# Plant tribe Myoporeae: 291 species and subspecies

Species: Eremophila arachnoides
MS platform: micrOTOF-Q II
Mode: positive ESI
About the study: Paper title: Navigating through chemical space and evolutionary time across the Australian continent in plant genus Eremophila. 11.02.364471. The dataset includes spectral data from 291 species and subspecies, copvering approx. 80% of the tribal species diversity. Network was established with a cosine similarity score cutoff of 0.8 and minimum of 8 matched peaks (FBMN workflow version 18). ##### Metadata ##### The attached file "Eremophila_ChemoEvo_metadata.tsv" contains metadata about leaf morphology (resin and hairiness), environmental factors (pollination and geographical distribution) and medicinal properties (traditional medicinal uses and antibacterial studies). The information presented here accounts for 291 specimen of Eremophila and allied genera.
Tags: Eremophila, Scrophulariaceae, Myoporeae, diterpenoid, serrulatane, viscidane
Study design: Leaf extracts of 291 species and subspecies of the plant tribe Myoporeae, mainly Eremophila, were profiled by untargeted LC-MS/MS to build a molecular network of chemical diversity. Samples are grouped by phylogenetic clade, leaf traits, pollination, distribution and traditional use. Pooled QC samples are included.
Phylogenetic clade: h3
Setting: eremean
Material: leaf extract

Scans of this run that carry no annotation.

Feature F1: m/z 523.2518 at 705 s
# Small, <15%
123.1188	133.0627	136.0539	152.0780	161.0532	176.0791	184.1156	192.1675	200.0828	274.0939	291.1231	307.1319	309.1471	322.1212	339.1520	452.2440
# Medium, 15-50%
199.0752	305.1209	306.1206	338.1461
# Large, >50%
151.0750	175.0757	337.1440

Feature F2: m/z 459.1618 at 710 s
# Small, <15%
105.0369	133.0689	136.0516	152.0807	160.0512	161.0536	163.0779	200.0781	246.1028	274.1000	277.1139	278.1303	278.1575	290.0917	291.0961	307.1316	308.0823	309.1250	322.1198	338.1388	443.2789
# Medium, 15-50%
176.0791	199.0761	305.1143	306.1281	337.1463
# Large, >50%
151.0750	175.0770

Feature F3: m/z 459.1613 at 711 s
# Small, <15%
105.0340	133.0660	136.0565	152.0806	160.0546	161.0602	171.0794	176.0807	189.0919	200.0835	274.1137	290.0879	291.1011	307.1248	309.1013	309.1441	322.1118	323.1224	339.1602	422.2446
# Medium, 15-50%
199.0753	277.1210	305.1154	338.1508
# Large, >50%
151.0748	175.0764	306.1234	337.1436

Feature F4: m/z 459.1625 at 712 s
# Small, <15%
105.0324	136.0488	152.0784	153.0831	160.0521	161.0620	176.0844	200.0807	273.0763	274.1001	275.0984	277.1295	278.1142	279.0886	290.1081	291.1092	306.2296	307.1373	309.1486	322.1152	338.1438	339.1457
# Medium, 15-50%
199.0738	305.1165
# Large, >50%
151.0771	175.0744	306.1252	337.1424

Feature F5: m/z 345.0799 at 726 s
# Medium, 15-50%
79.0546	81.0721	93.0699	107.0849	139.1124	181.0904	185.1332	329.1557
# Large, >50%
135.0786	163.0791	284.0650	329.0722	330.0652

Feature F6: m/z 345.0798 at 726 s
# Medium, 15-50%
121.1044	135.0843	149.0953	237.1338	253.1516	284.1226	312.0885	315.0844	326.1814	331.0809
# Large, >50%
93.0708	163.0793	329.0701	330.0668

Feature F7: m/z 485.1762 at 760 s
# Small, <15%
93.0628	131.0498	132.0545	136.0479	160.1308	161.0590	175.1611	176.0772	246.1210	247.1085	274.1060	277.1171	277.1748	278.1216	307.1259	309.1549	322.1169	338.1501	338.2133	339.3031
# Medium, 15-50%
199.0788	305.1224	306.1266	337.1470
# Large, >50%
151.0764	175.0757

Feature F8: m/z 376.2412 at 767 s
# Medium, 15-50%
131.0804	174.0937	181.1242	210.1313	301.2250
# Large, >50%
292.2022	293.1842	302.1815

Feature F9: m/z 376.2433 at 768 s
# Small, <15%
120.0786	208.1447	358.2503
# Medium, 15-50%
107.0939	209.1363	218.1211	219.1116	275.1837	294.1896	303.2034
# Large, >50%
292.2108	293.1833	302.1859

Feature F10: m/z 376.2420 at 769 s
# Small, <15%
218.1289	243.1783	248.1341	275.1604	292.3016	343.2385	358.2531	358.3004	359.2489
# Medium, 15-50%
209.1281	210.1303	294.1788	303.1935
# Large, >50%
292.1998	293.1904	302.1860

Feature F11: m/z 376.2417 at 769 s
# Small, <15%
126.0539	153.0853	208.1474	210.1156	218.1298	275.1721	294.1879	358.2408
# Medium, 15-50%
209.1286	303.1947
# Large, >50%
292.2045	293.1924	302.1870

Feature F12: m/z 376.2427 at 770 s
# Small, <15%
208.1457	210.1172	218.1317	219.1126	292.3257	358.3031
# Medium, 15-50%
209.1277	275.1721	294.1845	303.1938	358.2380
# Large, >50%
292.2006	293.1891	302.1881

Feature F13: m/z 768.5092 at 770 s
# Small, <15%
377.2734	378.2598	388.6944	393.4356	395.2737	501.1892	681.6393	763.2603
# Medium, 15-50%
394.2899
# Large, >50%
376.2591	393.2860

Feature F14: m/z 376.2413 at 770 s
# Small, <15%
57.0747	125.0680	208.1449	210.1233	218.1297	275.1788	294.1911	343.2295	358.2459	359.2491
# Medium, 15-50%
209.1286	303.1896
# Large, >50%
292.2004	293.1884	302.1838

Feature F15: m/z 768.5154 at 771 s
# Small, <15%
151.1203	185.8886	378.2624	393.4148	395.2814
# Medium, 15-50%
377.2629	394.2900
# Large, >50%
376.2588	393.2828

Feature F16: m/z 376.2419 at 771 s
# Small, <15%
208.1427	210.1300	218.1299	219.1163	275.1760	358.2592	359.2496
# Medium, 15-50%
209.1265	294.1927	303.1879
# Large, >50%
292.2031	293.1859	302.1849

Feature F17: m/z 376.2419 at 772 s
# Small, <15%
126.0581	208.1454	210.1286	218.1301	274.1966	275.1721	276.1807	293.3054	294.1906	303.1927	358.2499	359.2399
# Medium, 15-50%
209.1277
# Large, >50%
292.2018	293.1883	302.1865

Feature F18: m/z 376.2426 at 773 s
# Small, <15%
208.1465	210.1236	218.1262	275.1780	294.1911	302.2750	303.1924	303.2585	359.2536
# Medium, 15-50%
209.1292	358.2537
# Large, >50%
292.2002	293.1859	302.1853

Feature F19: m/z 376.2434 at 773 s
# Small, <15%
208.1419	218.1325	219.1272	275.1697	294.1934	359.2535
# Medium, 15-50%
209.1294	303.1855	358.2544
# Large, >50%
292.2024	293.1864	302.1855

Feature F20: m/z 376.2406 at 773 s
# Small, <15%
57.0715	126.0548	210.1261	218.1311	219.1151	292.2903	294.1889	359.2444
# Medium, 15-50%
209.1291	275.1708	303.1864	358.2442
# Large, >50%
292.1990	293.1901	302.1837

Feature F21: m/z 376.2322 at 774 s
# Small, <15%
57.0684	126.0546	165.0956	208.1430	210.1408	227.1284	343.2108	359.2464
# Medium, 15-50%
209.1278	218.1308	275.1759	294.1843	303.1908	358.2529
# Large, >50%
292.2013	293.1884	302.1837

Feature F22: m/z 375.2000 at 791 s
# Medium, 15-50%
146.0624	177.0907	187.1430	191.1448	209.1281	275.1892	292.1989	293.1783	315.1959	333.2030	358.2685
# Large, >50%
83.0506	95.0497	302.1898

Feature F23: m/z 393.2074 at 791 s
# Small, <15%
95.0442	119.0878	123.1262	133.1017	173.0989	191.1436	201.1259	219.1393	233.1476	237.1471	297.1767	378.2415
# Medium, 15-50%
377.2632
# Large, >50%
376.2579

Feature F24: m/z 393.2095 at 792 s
# Small, <15%
67.0628	83.0448	95.0488	113.1009	119.0888	123.1159	133.1001	151.0831	175.1487	176.1455	183.1104	192.1449	201.1332	202.1399	209.1574	219.1403	237.1461	239.1346	255.1590	293.1781	297.1729	303.6753	378.2581
# Medium, 15-50%
191.1445	377.2637
# Large, >50%
376.2579

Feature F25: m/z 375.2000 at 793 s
# Small, <15%
67.0542	69.0720	81.0716	109.0998	113.0961	119.0855	133.1008	135.0796	175.1483	177.1247	191.1430	192.1452	202.1393	213.1215	215.1487	219.1370	237.1454	255.1663	269.1902	292.2029	293.1904	297.1790	316.1940
# Medium, 15-50%
83.0495	302.1816	315.1944
# Large, >50%
95.0488	201.1290

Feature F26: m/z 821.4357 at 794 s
# Small, <15%
175.1515	176.1586	201.1295	203.1050	203.1476	231.1317	237.1454	245.1595	255.1595	279.1513	298.1737	305.2106	310.1715	323.1984	334.2142	357.2033	358.2178	377.2229	411.2302
# Medium, 15-50%
113.0965	309.1664	315.1839	333.2105	376.2196	393.2298	394.2305
# Large, >50%
297.1753	375.2165

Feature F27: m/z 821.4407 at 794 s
# Small, <15%
95.0453	175.1460	203.1372	205.1543	221.1468	255.1616	269.1925	298.1800	310.1674	316.2034	323.1835	325.1683	334.2086	334.2604	358.2453	377.2283	411.2463
# Medium, 15-50%
113.0947	201.1246	309.1671	315.1950	333.2057	357.2031	376.2197	394.2279
# Large, >50%
297.1737	375.2159	393.2250

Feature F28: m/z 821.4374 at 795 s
# Small, <15%
95.0509	175.1520	201.1346	203.1444	205.1537	237.1520	281.1768	298.1775	305.2046	310.1731	316.1807	323.1878	323.2300	334.2062	358.2059	377.2093	377.2591	411.2293
# Medium, 15-50%
113.0971	297.1757	309.1758	315.2005	333.2042	357.2077	376.2231	393.2259	394.2240
# Large, >50%
375.2142

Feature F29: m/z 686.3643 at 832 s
# Small, <15%
95.0875	156.1077	317.1706	614.7119
# Medium, 15-50%
181.0880	336.1932	353.2172
# Large, >50%
155.1050	335.1860	352.2117

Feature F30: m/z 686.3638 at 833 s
# Small, <15%
137.0959	156.1107	157.1103	163.0793	182.0922	229.1285	317.2131	319.1722	353.3379	354.2061	637.8613
# Medium, 15-50%
181.0866	336.1885	353.2121
# Large, >50%
155.1073	335.1859	352.2109

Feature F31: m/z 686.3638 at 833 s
# Small, <15%
125.0977	137.0952	156.1093	182.0930	337.1985	353.2173	354.2205
# Medium, 15-50%
181.0873	336.1847
# Large, >50%
155.1062	335.1855	352.2130

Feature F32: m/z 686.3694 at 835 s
# Small, <15%
93.0691	125.0962	163.0771	337.1961	352.3607	522.4011	572.3556
# Medium, 15-50%
181.0872	336.1848	353.2065
# Large, >50%
155.1054	335.1859	352.2092

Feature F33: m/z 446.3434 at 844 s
# Medium, 15-50%
328.1454
# Large, >50%
148.1116

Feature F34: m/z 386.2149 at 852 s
# Medium, 15-50%
107.0826	135.0912	167.0779	275.2128	340.2126	359.2377
# Large, >50%
358.2417

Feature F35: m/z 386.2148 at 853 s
# Small, <15%
373.3537
# Medium, 15-50%
359.2373
# Large, >50%
358.2411

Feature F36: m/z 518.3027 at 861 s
# Small, <15%
86.1019	105.1107	185.0714	400.0432	455.2184	500.3261
# Large, >50%
104.1077	184.0765

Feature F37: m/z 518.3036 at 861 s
# Small, <15%
105.1071	135.1180	155.1160	179.0758	325.2329	500.3395
# Large, >50%
104.1075	184.0745

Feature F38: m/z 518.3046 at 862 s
# Small, <15%
86.0986	135.1208	177.1470	185.0732	335.2635	417.2969	500.3251
# Large, >50%
104.1066	184.0759

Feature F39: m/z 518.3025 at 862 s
# Small, <15%
86.0968	105.1059	105.1264	147.0698	253.0610	258.1055	321.1848	444.3605	500.3009
# Medium, 15-50%
185.0730
# Large, >50%
104.1065	184.0740

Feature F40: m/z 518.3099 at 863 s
# Small, <15%
86.0941	166.0501	185.0768	195.0714	263.2445	500.3229
# Large, >50%
104.1073	184.0741

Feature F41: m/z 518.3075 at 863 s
# Small, <15%
86.0946	105.1100	107.1075	185.0707	258.1086	263.2344	500.3183
# Large, >50%
104.1076	184.0748

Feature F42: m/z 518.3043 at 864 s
# Small, <15%
86.0960	105.1109	185.0784	212.0757	500.3134
# Large, >50%
104.1086	184.0739

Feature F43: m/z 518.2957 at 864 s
# Small, <15%
86.0990	105.1083	166.0634	186.0872	311.2290	481.7678
# Large, >50%
104.1077	184.0740

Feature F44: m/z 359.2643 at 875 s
# Small, <15%
67.0516	70.0695	81.0997	93.0705	97.0981	98.0661	107.0857	109.0992	111.0823	136.1128	151.1113	154.1500	169.1323	171.1385
# Medium, 15-50%
69.0710	81.0723	83.0863	95.0859	97.0654	125.1345	135.1158
# Large, >50%
153.1270

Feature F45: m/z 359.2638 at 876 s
# Small, <15%
70.0761	83.0481	84.0853	93.0703	107.0912	111.0795	136.1302	137.1223	143.1438	171.1420	183.1917
# Medium, 15-50%
81.0685	83.0870	95.0848	97.0645	109.1002	125.1316	135.1185	154.1330
# Large, >50%
69.0701	153.1281

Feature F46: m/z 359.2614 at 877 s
# Small, <15%
69.0321	70.0732	84.0864	93.0723	95.0866	96.0917	97.0998	107.0853	109.1038	111.0788	123.1208	136.1202	143.1427	154.1300	171.1379	207.1193	305.2310
# Medium, 15-50%
81.0694	83.0847	97.0645	125.1333	135.1164
# Large, >50%
69.0696	153.1271

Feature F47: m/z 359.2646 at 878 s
# Small, <15%
82.0690	84.0902	93.0708	94.0796	99.0779	107.0867	109.1024	123.1157	136.1197	143.1412	154.1329	171.1433	305.2586	306.2176
# Medium, 15-50%
81.0704	83.0859	95.0854	97.0651	125.1318	135.1174
# Large, >50%
69.0694	153.1279

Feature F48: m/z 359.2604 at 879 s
# Small, <15%
81.0713	84.0902	93.0696	107.0854	109.1037	110.1055	111.0814	123.1180	125.1335	126.1334	136.1165	143.1434	154.1301
# Medium, 15-50%
83.0853	95.0846	97.0656	135.1187	171.1432
# Large, >50%
69.0697	153.1279

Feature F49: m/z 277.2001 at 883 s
# Small, <15%
69.0684	77.0377	83.0487	83.0858	94.0732	105.0700	108.0890	109.1030	119.0865	122.1070	133.1044	136.1195	149.1332	150.1351	161.1269	181.1378
# Medium, 15-50%
67.0526	91.0532	95.0844	107.0876	121.1010	135.1187
# Large, >50%
79.0540	81.0692	93.0693

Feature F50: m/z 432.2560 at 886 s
# Small, <15%
122.1380	147.0501	164.0912	165.0506	165.1148	215.2385	251.2169	303.1229	369.2640	370.2574	386.2538	415.3491	416.2742
# Medium, 15-50%
368.2593	415.2677
# Large, >50%
414.2635

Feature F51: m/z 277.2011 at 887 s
# Small, <15%
69.0686	71.0500	77.0367	80.0588	83.0841	94.0693	95.0849	96.0935	101.0577	105.0696	109.0995	119.0881	133.1022	143.0841	147.1134	149.1355	157.1049	173.1199	185.1265	233.1695
# Medium, 15-50%
67.0532	81.0698	91.0545	107.0857	121.1009	135.1166
# Large, >50%
79.0530	93.0707
